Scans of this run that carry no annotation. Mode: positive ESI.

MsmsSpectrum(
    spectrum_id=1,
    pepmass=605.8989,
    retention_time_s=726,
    ions={129.9880: 22, 130.9945: 11, 150.1280: 10, 158.9643: 25, 169.0898: 15, 172.1181: 11, 197.9736: 13, 200.9512: 66, 226.9498: 100, 227.9520: 14, 264.1234: 10, 265.9627: 50, 266.9708: 13, 267.0651: 27, 275.1984: 12, 276.9808: 12, 298.9194: 14, 303.9037: 18, 336.9280: 12, 337.9359: 17, 362.9342: 15, 369.8942: 16, 375.9279: 15, 404.9123: 14, 436.8843: 10, 488.8478: 10, 542.8818: 12, 603.3830: 12}
)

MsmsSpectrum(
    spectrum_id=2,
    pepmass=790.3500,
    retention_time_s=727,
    ions={190.9128: 14, 200.9518: 19, 221.9733: 14, 226.9500: 100, 227.9563: 12, 242.9224: 13, 243.9397: 19, 263.1313: 11, 265.9551: 16, 266.9676: 19, 310.9102: 13, 336.9233: 15, 362.9295: 56, 378.8964: 19, 378.9232: 21, 404.9098: 28, 405.9622: 12, 430.9062: 40, 469.9237: 16, 472.9029: 28, 498.9189: 14, 522.5956: 12, 540.8865: 13, 566.9297: 15, 692.8554: 14, 709.3965: 14, 741.8796: 12, 744.8464: 12}
)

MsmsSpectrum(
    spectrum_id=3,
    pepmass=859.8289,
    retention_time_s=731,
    ions={107.9653: 13, 226.9524: 100, 227.9598: 15, 242.9286: 16, 244.9244: 15, 294.9457: 21, 305.1752: 14, 362.9214: 19, 363.9212: 14, 430.9177: 24, 447.9316: 16, 517.8954: 13, 522.8165: 16, 566.9095: 15, 583.8765: 16, 587.0267: 16, 589.8914: 13, 605.9026: 16, 608.8894: 13, 635.8840: 13, 651.8870: 13, 656.1011: 13, 657.1567: 15, 691.2281: 13, 702.8587: 19, 719.8515: 13, 788.8526: 19, 804.8125: 16}
)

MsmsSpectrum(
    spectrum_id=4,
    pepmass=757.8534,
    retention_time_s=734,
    ions={129.9879: 18, 135.0540: 15, 158.9621: 22, 200.9474: 21, 216.9307: 16, 226.9489: 100, 265.9589: 25, 294.9346: 13, 336.9321: 16, 362.9233: 44, 366.9012: 14, 420.8891: 17, 430.9091: 33, 431.9192: 17, 469.9179: 17, 472.8987: 16, 485.2742: 15, 498.8956: 15, 540.8743: 13, 540.9072: 12, 557.0897: 12, 566.8829: 19, 567.8820: 12, 570.8547: 14, 639.8805: 16, 709.6417: 12, 741.9157: 13, 755.6802: 11}
)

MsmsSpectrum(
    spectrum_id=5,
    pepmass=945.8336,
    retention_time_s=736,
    ions={158.9641: 32, 174.9367: 15, 200.9523: 19, 201.9465: 17, 226.9543: 100, 227.9526: 21, 244.9496: 16, 265.9611: 14, 294.9406: 16, 310.9425: 16, 336.9278: 15, 362.9348: 24, 363.9291: 17, 379.9138: 18, 430.9174: 53, 469.9293: 28, 472.9024: 35, 498.9052: 30, 504.1432: 17, 527.3729: 17, 540.8937: 32, 566.8811: 18, 566.9265: 14, 605.9127: 26, 608.8812: 25, 702.8735: 21, 704.8524: 14, 741.9000: 17}
)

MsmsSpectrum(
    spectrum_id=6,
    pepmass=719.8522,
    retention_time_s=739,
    ions={107.9624: 16, 158.9676: 11, 174.9483: 12, 226.9492: 100, 227.0890: 11, 242.9239: 19, 265.9539: 13, 268.9367: 12, 270.9738: 11, 294.9399: 11, 310.9285: 20, 311.9371: 16, 336.9209: 14, 362.9232: 22, 366.8855: 11, 379.9210: 26, 399.0760: 13, 420.9111: 11, 422.8814: 14, 430.9073: 22, 430.9450: 12, 447.9084: 19, 472.8898: 17, 530.8793: 14, 537.9090: 15, 538.1028: 13, 582.9065: 14, 601.8499: 12}
)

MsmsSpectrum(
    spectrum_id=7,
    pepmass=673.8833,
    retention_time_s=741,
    ions={129.9894: 29, 158.9644: 82, 174.9360: 17, 200.9497: 93, 216.9181: 18, 221.1079: 17, 226.9507: 100, 237.1193: 15, 242.9498: 17, 244.9236: 21, 252.9619: 16, 265.9606: 75, 266.9571: 15, 268.9678: 16, 333.9480: 27, 336.8716: 15, 336.9271: 34, 337.9317: 18, 362.9216: 26, 377.2983: 19, 404.9135: 42, 407.2457: 17, 489.4279: 15, 498.4908: 22, 524.8782: 16, 548.9905: 19, 556.8241: 19, 572.8912: 17}
)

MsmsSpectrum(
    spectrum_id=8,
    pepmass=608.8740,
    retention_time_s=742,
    ions={129.9854: 14, 135.0528: 14, 158.9648: 29, 197.9868: 15, 200.9521: 83, 201.9606: 15, 223.2030: 17, 226.9514: 100, 265.9646: 27, 268.9387: 15, 269.9844: 17, 270.9801: 25, 271.9763: 17, 295.2174: 16, 336.9241: 77, 362.9310: 31, 364.9320: 15, 378.9019: 41, 401.9412: 15, 404.9158: 49, 404.9852: 15, 446.9005: 16, 447.8998: 17, 448.9054: 18, 472.9044: 35, 477.0490: 16, 515.9139: 17, 556.9061: 17}
)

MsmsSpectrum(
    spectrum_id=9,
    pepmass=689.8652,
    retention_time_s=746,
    ions={158.9633: 21, 174.9361: 11, 200.9550: 15, 226.9491: 100, 268.9578: 12, 281.9443: 12, 284.9146: 15, 323.1415: 13, 336.9341: 11, 362.9235: 24, 381.1392: 11, 404.9142: 19, 418.9318: 11, 420.8881: 20, 421.0890: 13, 430.9155: 27, 454.4362: 13, 486.9087: 11, 488.8739: 12, 493.4032: 11, 498.9027: 11, 537.9141: 18, 541.9120: 13, 685.3890: 11, 686.4523: 12, 686.6766: 11, 687.4341: 13, 687.5112: 13}
)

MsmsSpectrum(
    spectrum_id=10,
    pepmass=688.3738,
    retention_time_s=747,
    ions={90.9791: 11, 129.9902: 15, 226.9503: 100, 227.9528: 11, 265.9596: 14, 283.0095: 16, 294.9425: 17, 313.2143: 17, 320.2519: 11, 336.9281: 12, 336.9540: 16, 362.9281: 21, 363.9380: 13, 401.9427: 17, 406.9711: 11, 415.9654: 15, 430.9249: 19, 436.9112: 12, 498.9072: 11, 499.9035: 13, 608.8826: 22, 619.5320: 15, 620.9591: 16, 634.8740: 14, 651.7975: 13, 668.8726: 13, 685.4435: 20, 686.4476: 41}
)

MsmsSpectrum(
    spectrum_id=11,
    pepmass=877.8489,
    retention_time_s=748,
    ions={158.9666: 39, 217.1029: 17, 226.9521: 100, 228.9547: 19, 266.9720: 19, 268.2091: 16, 273.8444: 20, 294.9273: 17, 294.9364: 16, 294.9494: 27, 312.3168: 16, 334.9477: 16, 336.9399: 21, 362.9299: 58, 364.9404: 17, 378.9221: 18, 401.9435: 23, 404.9071: 56, 430.9170: 40, 469.9284: 37, 472.9143: 32, 486.9377: 19, 537.9034: 25, 540.8904: 30, 609.8657: 20, 634.8873: 17, 641.8265: 16, 676.8799: 16}
)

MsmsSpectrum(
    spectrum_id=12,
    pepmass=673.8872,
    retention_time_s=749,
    ions={106.9523: 17, 129.9901: 21, 197.9743: 27, 200.9539: 28, 221.9733: 17, 226.9526: 100, 242.9338: 25, 243.9378: 15, 265.9594: 73, 267.9766: 18, 289.1514: 17, 294.9399: 26, 316.2210: 18, 336.9270: 80, 362.9308: 33, 364.9389: 16, 378.8990: 18, 389.2288: 19, 393.3028: 21, 401.9379: 19, 404.9116: 19, 406.9172: 18, 434.8900: 19, 443.9344: 15, 447.8927: 17, 474.9163: 19, 546.9091: 18, 555.1968: 17}
)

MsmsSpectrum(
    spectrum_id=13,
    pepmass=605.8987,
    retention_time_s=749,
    ions={129.9882: 29, 133.0686: 13, 158.9639: 20, 160.9706: 12, 162.0607: 13, 163.0020: 12, 167.0053: 12, 197.9697: 22, 200.9462: 33, 221.9644: 13, 226.9512: 100, 227.9537: 22, 239.9723: 13, 243.9456: 18, 247.1279: 12, 265.9607: 45, 266.9591: 18, 267.9668: 13, 270.9822: 14, 294.9265: 14, 333.1059: 13, 366.8995: 16, 378.9040: 18, 401.9464: 13, 472.9147: 14, 474.8816: 12, 511.9381: 13, 603.5212: 15}
)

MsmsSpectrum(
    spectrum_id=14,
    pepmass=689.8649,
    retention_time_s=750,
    ions={158.9600: 23, 200.9624: 17, 226.9521: 100, 227.9544: 14, 228.9561: 14, 243.9494: 14, 265.9641: 19, 270.9748: 14, 284.9156: 17, 284.9996: 20, 294.9337: 15, 337.9386: 14, 352.8833: 15, 362.9236: 45, 375.9538: 16, 404.9031: 14, 406.9521: 15, 416.9980: 14, 420.8927: 23, 420.9535: 16, 430.9155: 54, 430.9590: 20, 473.2422: 19, 566.8743: 28, 615.2843: 17, 619.5356: 34, 676.8691: 16, 677.8515: 16}
)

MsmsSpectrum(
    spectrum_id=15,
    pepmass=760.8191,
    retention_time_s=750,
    ions={129.9847: 15, 135.0058: 16, 158.9666: 34, 176.9764: 14, 197.9718: 19, 200.9480: 15, 216.9202: 32, 218.9157: 21, 226.9516: 100, 242.9185: 17, 265.9630: 20, 270.9781: 21, 276.9270: 14, 281.9371: 19, 286.9516: 15, 294.9365: 30, 352.9075: 31, 354.8908: 15, 361.2441: 14, 362.9253: 30, 420.8963: 34, 472.8972: 33, 473.8961: 15, 473.9265: 15, 490.8901: 17, 634.8779: 17, 757.6165: 29, 758.6326: 19}
)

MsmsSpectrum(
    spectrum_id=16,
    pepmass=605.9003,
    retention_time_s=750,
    ions={123.0793: 11, 129.9883: 31, 158.9636: 28, 195.0287: 10, 197.9787: 26, 200.9540: 100, 200.9822: 12, 226.9509: 46, 227.9604: 12, 232.0561: 11, 237.1528: 11, 237.9718: 18, 242.9198: 17, 243.9432: 15, 249.1366: 11, 249.1580: 16, 251.1354: 18, 265.9638: 61, 266.9700: 17, 268.9670: 12, 294.9374: 11, 312.9831: 12, 336.9257: 38, 362.9199: 14, 363.2175: 17, 366.9022: 12, 444.9483: 11, 602.4772: 12}
)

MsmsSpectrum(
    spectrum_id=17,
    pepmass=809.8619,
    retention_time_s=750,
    ions={150.1273: 18, 158.9646: 60, 177.0452: 17, 226.9508: 100, 265.9623: 18, 294.9322: 22, 336.9294: 78, 348.1153: 19, 353.8998: 20, 362.9211: 54, 378.9262: 16, 401.9351: 36, 421.0964: 16, 427.3597: 18, 430.9161: 35, 437.1868: 19, 469.9258: 18, 470.9158: 19, 472.9102: 31, 490.8681: 16, 536.9836: 16, 583.0720: 18, 608.8571: 23, 634.2011: 16, 651.8842: 19, 673.8752: 17, 675.7518: 19, 739.5723: 16}
)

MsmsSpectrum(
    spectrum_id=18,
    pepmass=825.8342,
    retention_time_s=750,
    ions={197.9746: 12, 226.9495: 100, 228.9440: 10, 243.9494: 9, 265.9645: 9, 270.9846: 12, 294.9315: 13, 362.9282: 18, 363.9234: 10, 417.9332: 9, 431.9552: 9, 443.9371: 10, 486.0035: 10, 498.8982: 14, 540.8997: 24, 552.8576: 10, 556.9409: 10, 557.0536: 13, 566.9023: 15, 619.5370: 10, 624.8608: 10, 673.8826: 11, 676.8559: 14, 692.8645: 9, 702.8849: 12, 760.8085: 11, 777.2934: 11, 812.8317: 15}
)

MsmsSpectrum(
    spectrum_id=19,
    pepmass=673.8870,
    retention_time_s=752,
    ions={129.9866: 24, 150.1256: 14, 158.9617: 32, 174.9441: 21, 197.9724: 13, 200.9505: 50, 223.0419: 16, 226.9504: 100, 227.9439: 14, 228.0031: 15, 242.9254: 14, 265.9630: 86, 268.9547: 19, 301.2104: 16, 333.9562: 14, 336.9249: 54, 337.2265: 15, 351.2125: 19, 369.1898: 13, 378.9053: 15, 404.9122: 19, 430.9184: 19, 440.2310: 16, 469.1696: 15, 502.5165: 15, 512.9922: 18, 515.8992: 16, 671.4717: 18}
)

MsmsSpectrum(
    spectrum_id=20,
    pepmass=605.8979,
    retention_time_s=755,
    ions={129.9891: 15, 130.9894: 9, 158.9655: 40, 197.9940: 13, 198.9536: 13, 200.9498: 100, 216.9251: 9, 226.9490: 74, 227.9518: 13, 228.9678: 12, 242.9585: 10, 243.9460: 11, 262.8591: 10, 265.9638: 71, 266.0080: 9, 267.9623: 26, 268.9438: 9, 286.9040: 10, 291.1570: 10, 294.9283: 14, 333.9475: 16, 336.9227: 14, 354.8793: 14, 490.8630: 13, 538.8245: 11, 543.4308: 14, 554.2427: 10, 603.4292: 11}
)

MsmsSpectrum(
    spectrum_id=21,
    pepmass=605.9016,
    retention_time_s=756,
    ions={129.9879: 33, 158.9594: 50, 158.9931: 12, 197.9709: 11, 200.9503: 41, 202.8238: 10, 226.9470: 67, 234.8948: 16, 242.9263: 21, 249.1602: 11, 249.1916: 19, 265.9602: 100, 268.9359: 10, 282.3196: 14, 299.1353: 12, 305.9442: 19, 333.9459: 14, 336.9239: 10, 352.8933: 10, 362.9190: 21, 363.9286: 10, 378.9088: 10, 379.9093: 11, 401.9425: 11, 469.2989: 13, 505.3577: 12, 566.4269: 11, 603.3953: 13}
)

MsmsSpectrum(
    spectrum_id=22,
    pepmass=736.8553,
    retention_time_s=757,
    ions={225.9680: 7, 226.9494: 100, 227.9519: 20, 243.9353: 8, 270.9697: 9, 294.9331: 15, 294.9848: 8, 295.9290: 10, 310.0059: 8, 359.1756: 11, 362.9232: 67, 363.9280: 9, 430.9113: 51, 431.9299: 14, 432.9248: 8, 467.0725: 8, 472.9056: 8, 498.9005: 17, 499.9025: 9, 522.5786: 8, 545.8617: 9, 566.8826: 40, 568.8829: 8, 692.2987: 10, 702.8524: 24, 703.8845: 8, 704.8625: 9, 705.8796: 9}
)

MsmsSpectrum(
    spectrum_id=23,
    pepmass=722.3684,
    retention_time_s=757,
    ions={158.9660: 35, 174.9477: 15, 226.9471: 100, 243.9438: 15, 265.9565: 24, 270.9763: 15, 282.9787: 17, 294.9337: 14, 362.9260: 38, 402.9285: 14, 425.2776: 14, 430.9112: 36, 447.9038: 35, 451.0990: 15, 453.9403: 17, 469.9214: 29, 472.8980: 32, 515.9041: 27, 515.9620: 16, 540.8926: 35, 542.9502: 16, 543.8827: 14, 566.8892: 20, 568.9067: 14, 608.8746: 25, 634.8473: 14, 676.8600: 14, 719.4631: 18}
)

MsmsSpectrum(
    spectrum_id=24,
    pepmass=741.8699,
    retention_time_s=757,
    ions={158.9642: 24, 174.9319: 17, 200.9517: 19, 205.0385: 18, 226.9475: 99, 227.9501: 16, 265.9581: 51, 266.9661: 22, 268.9521: 22, 294.9407: 23, 295.9324: 19, 300.0446: 17, 336.9213: 100, 353.0989: 19, 353.2597: 18, 362.9252: 61, 381.2953: 19, 399.9658: 19, 401.9517: 31, 403.1962: 17, 404.9166: 70, 431.9150: 18, 437.1796: 17, 457.2324: 20, 498.9002: 24, 570.8474: 17, 579.8911: 17, 608.8647: 17}
)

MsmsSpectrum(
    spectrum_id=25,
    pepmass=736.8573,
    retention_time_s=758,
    ions={158.9624: 19, 226.9506: 100, 227.9518: 19, 228.9528: 9, 230.7481: 9, 274.1814: 10, 294.9378: 17, 337.9273: 13, 360.7371: 9, 362.9265: 72, 363.9154: 8, 430.9144: 33, 430.9694: 14, 432.9315: 9, 437.1655: 11, 468.8834: 14, 490.8583: 9, 498.9024: 34, 499.9007: 9, 553.4843: 9, 558.8535: 9, 566.8896: 20, 567.8918: 9, 573.8479: 10, 599.0084: 10, 634.8822: 24, 667.4205: 13, 702.8625: 18}
)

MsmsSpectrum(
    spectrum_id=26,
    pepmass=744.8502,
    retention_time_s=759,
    ions={158.9613: 27, 200.9503: 25, 218.9112: 15, 226.9509: 100, 228.9558: 18, 242.9214: 31, 265.9659: 15, 271.9878: 15, 336.9260: 48, 362.9247: 29, 401.9448: 22, 404.9146: 21, 430.9158: 50, 431.9631: 16, 446.8723: 19, 447.9039: 20, 454.1720: 19, 469.9285: 19, 472.9003: 82, 498.9060: 18, 537.9092: 17, 540.8920: 30, 541.8781: 16, 608.8754: 28, 652.8290: 17, 677.4595: 16, 702.0450: 17, 718.8602: 20}
)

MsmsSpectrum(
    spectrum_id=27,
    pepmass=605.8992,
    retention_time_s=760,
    ions={129.9848: 19, 158.9616: 34, 196.9848: 17, 197.9708: 40, 200.9519: 49, 221.9698: 12, 226.9482: 100, 227.9575: 10, 230.9268: 15, 242.9156: 13, 264.9741: 15, 265.9622: 73, 268.0900: 10, 294.9470: 15, 301.2195: 11, 329.2624: 10, 336.9235: 25, 347.3028: 12, 361.1044: 10, 362.9181: 15, 386.9812: 10, 404.8994: 14, 426.2088: 10, 435.9063: 10, 471.0241: 11, 498.9084: 12, 515.8755: 12, 603.4941: 10}
)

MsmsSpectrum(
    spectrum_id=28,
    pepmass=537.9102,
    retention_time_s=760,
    ions={129.9865: 43, 140.9692: 13, 158.9626: 25, 197.9722: 32, 198.9589: 17, 200.9554: 100, 226.9525: 24, 237.9658: 18, 241.1415: 12, 242.9218: 15, 265.9647: 24, 266.9604: 14, 266.9865: 17, 269.9440: 12, 273.1481: 17, 282.2682: 17, 323.1518: 13, 336.9408: 16, 362.9182: 14, 379.2141: 13, 379.2800: 13, 379.9198: 23, 381.1543: 13, 381.2981: 17, 420.0559: 11, 435.8856: 13, 535.4033: 13, 536.3250: 13}
)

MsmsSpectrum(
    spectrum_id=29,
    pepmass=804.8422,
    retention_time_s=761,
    ions={158.9585: 17, 226.9510: 100, 244.9288: 14, 265.9551: 17, 294.9352: 15, 312.0428: 15, 336.9322: 14, 355.0813: 19, 362.9249: 80, 363.9261: 15, 401.9478: 16, 430.9144: 51, 432.9223: 17, 446.8927: 21, 469.9103: 16, 498.8919: 18, 499.8983: 17, 500.9178: 15, 540.8865: 25, 566.8852: 39, 584.9026: 15, 600.8986: 14, 665.8945: 15, 670.1946: 14, 702.8694: 26, 703.8620: 19, 770.8446: 33, 800.5439: 14}
)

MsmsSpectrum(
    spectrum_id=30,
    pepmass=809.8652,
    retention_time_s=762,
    ions={129.9866: 15, 135.1026: 14, 150.1271: 54, 197.9656: 14, 226.9510: 100, 227.9549: 14, 265.9638: 35, 294.9347: 43, 333.9397: 17, 334.9479: 15, 336.9269: 47, 362.9278: 53, 378.2676: 17, 401.9319: 38, 404.9139: 17, 406.9267: 16, 407.2801: 14, 430.9058: 37, 464.1841: 17, 469.0893: 15, 469.9207: 44, 472.9096: 30, 537.9218: 19, 558.8571: 18, 566.8933: 20, 692.8512: 19, 711.3548: 14, 806.6368: 18}
)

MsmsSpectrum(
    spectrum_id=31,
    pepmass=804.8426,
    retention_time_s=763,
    ions={158.9636: 14, 226.9510: 100, 254.7741: 10, 265.9538: 15, 294.9359: 28, 295.9380: 14, 335.1476: 11, 362.9200: 77, 363.9329: 11, 430.9163: 93, 430.9815: 11, 462.9748: 11, 463.8702: 12, 469.9163: 11, 472.8978: 12, 498.9039: 26, 515.1811: 11, 566.8840: 30, 567.9089: 12, 634.8860: 25, 635.8993: 14, 650.0427: 11, 665.1332: 11, 702.4640: 10, 702.8497: 35, 770.8486: 31, 771.8363: 26, 789.7788: 11}
)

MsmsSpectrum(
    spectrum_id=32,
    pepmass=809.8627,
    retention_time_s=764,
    ions={150.1345: 21, 158.9622: 30, 159.1161: 15, 159.9683: 15, 200.9866: 16, 226.9495: 100, 227.9590: 15, 265.9591: 40, 294.9337: 23, 333.9485: 26, 336.9315: 17, 345.1046: 15, 362.9234: 52, 362.9688: 18, 401.9342: 40, 402.9196: 15, 404.9149: 28, 430.9132: 28, 469.9244: 26, 470.9258: 23, 472.9232: 34, 515.9081: 15, 537.9183: 16, 559.8908: 16, 624.8398: 18, 643.8210: 15, 651.8445: 15, 676.8500: 15}
)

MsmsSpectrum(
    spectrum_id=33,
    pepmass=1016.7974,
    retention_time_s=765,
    ions={221.9594: 22, 226.9497: 100, 265.9623: 32, 294.9348: 17, 362.9275: 33, 430.9110: 27, 431.9029: 16, 540.8889: 18, 566.8975: 18, 566.9088: 15, 583.8747: 17, 605.8977: 26, 651.8547: 17, 673.8978: 23, 676.8707: 35, 686.4364: 18, 741.8824: 42, 742.8620: 16, 770.8270: 18, 813.3233: 16, 831.8563: 19, 874.8207: 15, 877.8458: 15, 880.8322: 15, 903.9727: 18, 914.8834: 18, 948.7973: 16, 951.9155: 17}
)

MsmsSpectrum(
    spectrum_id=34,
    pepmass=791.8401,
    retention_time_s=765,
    ions={90.9798: 16, 158.9659: 19, 226.9477: 100, 265.9661: 37, 270.9731: 15, 294.9350: 22, 302.2482: 16, 362.9237: 52, 364.9279: 14, 401.9506: 14, 403.2604: 22, 430.9071: 23, 437.2090: 17, 437.8792: 18, 447.8963: 27, 449.8538: 15, 449.9087: 15, 516.9410: 17, 537.3032: 14, 537.9215: 16, 544.1290: 16, 566.8914: 18, 657.8489: 16, 676.8604: 15, 702.8619: 20, 741.8643: 19, 744.8411: 15, 769.0599: 16}
)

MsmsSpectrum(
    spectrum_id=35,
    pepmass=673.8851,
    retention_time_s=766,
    ions={129.9850: 35, 158.9664: 19, 197.9743: 16, 200.9523: 49, 221.9632: 18, 226.9507: 100, 242.9273: 20, 243.9644: 18, 265.9608: 98, 287.8687: 16, 294.9435: 32, 309.9969: 20, 320.0673: 22, 337.9247: 17, 362.9277: 17, 366.8976: 16, 375.9453: 23, 379.0813: 16, 404.9703: 18, 430.8961: 19, 446.8805: 20, 447.9160: 18, 504.9529: 23, 548.6063: 17, 566.8747: 16, 571.8799: 21, 599.5388: 17, 672.3712: 19}
)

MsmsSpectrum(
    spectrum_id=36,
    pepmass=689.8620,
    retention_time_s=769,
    ions={158.9685: 16, 159.9638: 20, 216.9245: 16, 226.9515: 100, 265.9623: 18, 267.9831: 17, 294.9363: 18, 329.1548: 16, 336.9314: 23, 352.8949: 23, 360.1416: 16, 362.9256: 29, 363.9321: 16, 401.9269: 15, 417.9264: 17, 420.8889: 49, 430.9095: 51, 469.9185: 26, 472.9078: 26, 488.8698: 15, 489.0107: 15, 498.8990: 19, 537.9164: 17, 567.8962: 16, 605.8887: 19, 608.8603: 19, 673.8876: 16, 676.8978: 17}
)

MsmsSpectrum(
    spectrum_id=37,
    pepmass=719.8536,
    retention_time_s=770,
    ions={106.9482: 11, 129.9897: 10, 158.9673: 21, 174.9495: 12, 175.9460: 10, 200.9519: 11, 226.9508: 100, 242.9212: 18, 243.9409: 40, 265.9626: 22, 311.9409: 22, 328.0294: 9, 336.9370: 9, 337.9142: 9, 362.9254: 9, 378.9061: 17, 430.9210: 13, 431.9361: 11, 446.8983: 13, 498.9098: 11, 537.8944: 9, 540.8757: 12, 583.8769: 9, 597.8525: 10, 649.4650: 9, 653.3863: 9, 674.8906: 11, 717.5353: 9}
)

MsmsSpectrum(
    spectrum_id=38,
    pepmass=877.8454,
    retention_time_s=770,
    ions={158.9634: 25, 200.9632: 20, 226.9522: 100, 265.9661: 41, 294.9402: 26, 336.9245: 13, 362.9326: 23, 363.9323: 13, 401.9334: 30, 404.9077: 23, 405.9304: 15, 430.9125: 24, 469.9273: 64, 471.9373: 14, 472.9069: 40, 537.9105: 27, 556.8865: 13, 560.0847: 14, 566.9077: 20, 599.5129: 13, 605.9052: 18, 608.8730: 12, 641.1537: 18, 670.9051: 15, 762.8436: 17, 783.1107: 15, 787.8490: 18, 875.7477: 14}
)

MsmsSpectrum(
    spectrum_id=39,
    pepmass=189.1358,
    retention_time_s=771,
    ions={108.9042: 12, 134.0999: 100, 135.0945: 15, 135.1107: 18, 144.0775: 12, 146.0959: 10, 147.8499: 5, 149.1208: 58, 160.1000: 18, 161.1099: 14, 171.0888: 11, 173.1017: 6, 174.1270: 5, 175.1395: 11}
)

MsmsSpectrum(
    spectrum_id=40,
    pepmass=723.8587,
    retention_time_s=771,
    ions={158.9658: 30, 160.8801: 14, 200.9515: 25, 226.9527: 100, 245.9349: 17, 259.9105: 14, 265.9644: 26, 311.9273: 16, 362.9309: 26, 409.1574: 17, 430.9165: 27, 432.9137: 14, 437.2059: 15, 447.9027: 14, 461.8970: 18, 469.9429: 14, 498.8967: 21, 499.0220: 19, 518.9700: 14, 540.8967: 19, 542.0345: 19, 605.9000: 16, 605.9686: 17, 608.8856: 30, 634.9467: 18, 638.8240: 16, 676.8632: 15, 686.4409: 30}
)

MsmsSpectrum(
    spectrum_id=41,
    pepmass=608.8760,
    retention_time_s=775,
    ions={106.9579: 13, 129.9823: 13, 158.9669: 17, 200.9507: 100, 222.0968: 11, 226.9494: 35, 235.1310: 12, 242.9245: 13, 244.9137: 11, 249.1395: 13, 265.9646: 33, 266.9643: 13, 270.9801: 12, 294.9454: 20, 333.9351: 12, 335.9412: 12, 336.9248: 88, 362.9264: 31, 368.2027: 11, 379.9177: 17, 381.3129: 16, 401.9410: 14, 404.9127: 17, 447.9173: 13, 472.9029: 17, 579.8607: 15, 582.8646: 11, 583.8837: 12}
)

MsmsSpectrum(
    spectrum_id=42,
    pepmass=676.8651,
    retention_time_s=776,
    ions={134.9964: 17, 158.9619: 40, 200.9494: 25, 226.9517: 100, 265.9654: 15, 270.9728: 37, 294.9343: 15, 328.1359: 15, 336.9268: 70, 350.1489: 15, 362.9137: 15, 401.9324: 22, 404.9137: 61, 413.9388: 19, 430.9160: 25, 451.1993: 16, 469.9123: 36, 472.9019: 57, 473.8998: 19, 474.9566: 17, 502.8804: 18, 509.1658: 22, 540.8997: 23, 543.2825: 20, 579.8895: 18, 583.8747: 15, 634.9021: 16, 652.8491: 18}
)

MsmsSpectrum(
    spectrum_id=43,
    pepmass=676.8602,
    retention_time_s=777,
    ions={130.9896: 21, 158.9628: 17, 203.9045: 16, 226.9514: 52, 242.9352: 29, 244.9203: 19, 265.9619: 27, 267.9823: 15, 270.9958: 18, 294.9412: 17, 296.9385: 15, 333.9627: 30, 335.9514: 17, 336.9267: 100, 362.9399: 24, 378.8846: 19, 379.9157: 19, 404.8512: 15, 404.9090: 33, 407.2734: 18, 430.9127: 32, 447.8983: 31, 470.9332: 18, 472.9017: 25, 498.8941: 17, 516.8793: 16, 582.8608: 17, 642.4221: 18}
)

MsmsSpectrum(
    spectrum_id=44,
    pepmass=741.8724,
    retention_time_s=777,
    ions={47.0220: 13, 129.9911: 13, 158.9642: 18, 200.9538: 25, 226.9502: 100, 242.9279: 14, 264.9805: 15, 265.9609: 71, 295.9311: 15, 296.9419: 20, 333.9462: 34, 336.9246: 48, 362.9202: 44, 381.2863: 16, 404.1107: 18, 404.9195: 41, 409.1270: 19, 413.2716: 18, 448.8973: 13, 470.9332: 13, 472.8983: 32, 473.9006: 14, 474.9409: 16, 579.9096: 13, 634.8881: 22, 636.8704: 13, 660.8427: 15, 718.8504: 14}
)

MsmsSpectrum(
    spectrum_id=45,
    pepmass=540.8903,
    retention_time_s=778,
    ions={129.9869: 17, 135.0031: 20, 135.0201: 11, 158.9656: 14, 200.9516: 100, 212.2702: 8, 226.9552: 18, 227.9580: 9, 237.1074: 9, 242.9285: 7, 265.9656: 8, 266.0740: 10, 268.9612: 10, 270.9821: 8, 276.9410: 12, 282.3055: 8, 308.2418: 9, 352.2314: 11, 355.1620: 8, 388.9498: 12, 406.2228: 11, 409.9375: 9, 497.2571: 9, 497.2881: 13, 507.3059: 9, 539.2518: 8, 539.3212: 10, 539.3581: 7}
)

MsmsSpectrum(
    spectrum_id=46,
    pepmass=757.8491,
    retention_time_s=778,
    ions={158.9613: 26, 226.9492: 100, 227.9550: 15, 228.0602: 13, 228.9567: 13, 265.9604: 15, 266.9740: 14, 336.9229: 13, 352.9053: 23, 362.9269: 43, 391.0446: 15, 402.9416: 14, 420.8790: 17, 430.9128: 80, 431.0965: 17, 446.8868: 13, 469.9243: 26, 472.9163: 14, 483.9318: 14, 504.9688: 13, 556.8445: 22, 566.8878: 22, 608.8748: 21, 624.8315: 13, 634.8733: 15, 657.2576: 12, 702.8686: 20, 755.7796: 12}
)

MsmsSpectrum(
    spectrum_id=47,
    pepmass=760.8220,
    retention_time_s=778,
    ions={158.9668: 31, 161.0210: 14, 200.9602: 15, 216.9184: 15, 226.9516: 100, 228.9597: 19, 285.0138: 16, 336.9287: 27, 345.0485: 13, 351.0857: 15, 352.8989: 32, 355.0645: 15, 362.9254: 42, 404.9282: 14, 405.9460: 14, 417.0926: 15, 420.8860: 25, 422.8812: 15, 430.9176: 17, 472.9004: 31, 473.9277: 14, 502.8824: 15, 516.8850: 14, 579.9302: 14, 595.1203: 18, 638.8674: 15, 698.6137: 15, 757.6628: 14}
)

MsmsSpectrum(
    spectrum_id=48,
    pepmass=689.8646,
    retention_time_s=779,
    ions={129.9851: 18, 158.9622: 23, 216.9167: 18, 221.1142: 16, 226.9512: 100, 227.9700: 18, 242.9347: 22, 265.9636: 17, 277.1430: 18, 294.9330: 19, 336.9242: 20, 352.9025: 23, 362.9262: 61, 362.9682: 17, 363.9359: 16, 401.9262: 26, 401.9581: 19, 405.2607: 18, 430.9184: 70, 469.9149: 18, 472.8963: 17, 472.9298: 23, 498.8966: 17, 540.8897: 28, 566.8909: 21, 634.8746: 21, 676.8556: 22, 686.4418: 20}
)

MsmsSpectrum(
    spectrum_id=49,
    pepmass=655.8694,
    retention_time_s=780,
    ions={132.9838: 22, 158.9622: 34, 200.9454: 18, 226.9535: 100, 227.0009: 18, 228.9631: 19, 265.9650: 17, 294.9334: 19, 301.1798: 17, 312.9141: 17, 336.9316: 17, 361.1171: 17, 362.9272: 25, 393.3012: 29, 404.9088: 24, 430.9108: 87, 430.9774: 17, 451.1005: 17, 451.1935: 19, 453.1647: 19, 456.4293: 15, 459.8969: 15, 469.9367: 17, 470.9265: 15, 472.9082: 51, 537.9155: 20, 566.8878: 21, 608.8876: 24}
)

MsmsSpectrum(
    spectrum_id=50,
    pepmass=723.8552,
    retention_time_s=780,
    ions={129.9865: 15, 226.9509: 100, 227.9494: 15, 265.9576: 27, 294.9362: 21, 316.1294: 15, 362.9209: 30, 363.9341: 19, 404.9166: 16, 430.9170: 47, 447.9864: 15, 451.2019: 20, 469.9122: 15, 472.9036: 20, 506.2763: 21, 540.8917: 23, 542.9146: 15, 566.9023: 15, 570.8514: 21, 583.8697: 20, 604.8660: 15, 608.8889: 31, 634.8847: 33, 657.2996: 15, 685.4313: 40, 686.4332: 15, 689.9207: 18, 721.5719: 18}
)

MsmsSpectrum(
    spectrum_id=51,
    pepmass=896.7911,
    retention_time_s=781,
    ions={158.9622: 26, 200.9524: 16, 226.9519: 100, 295.9324: 14, 336.9239: 15, 352.9008: 17, 362.9220: 22, 399.2423: 15, 404.9330: 17, 420.8862: 38, 422.8808: 14, 430.9204: 36, 432.9256: 14, 472.9126: 16, 488.8775: 25, 490.8792: 19, 498.9092: 17, 540.9084: 16, 556.8484: 16, 557.2347: 14, 566.8881: 19, 568.8894: 15, 608.8867: 16, 624.8425: 14, 676.8677: 20, 702.8677: 15, 826.1754: 15, 865.8004: 14}
)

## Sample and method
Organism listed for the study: Scleractinia
Acquired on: maXis
Preparation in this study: Scrapings from ARMS units extracted and analysed by LC-MS/MS on a Bruker maXis qTOF.
Sample: setting: coral reef with pH gradient, Papua New Guinea; material: ARMS unit scrapings; method: maXis qTOF LC-MS
Data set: Papua New Guinea pH gradient ARMS
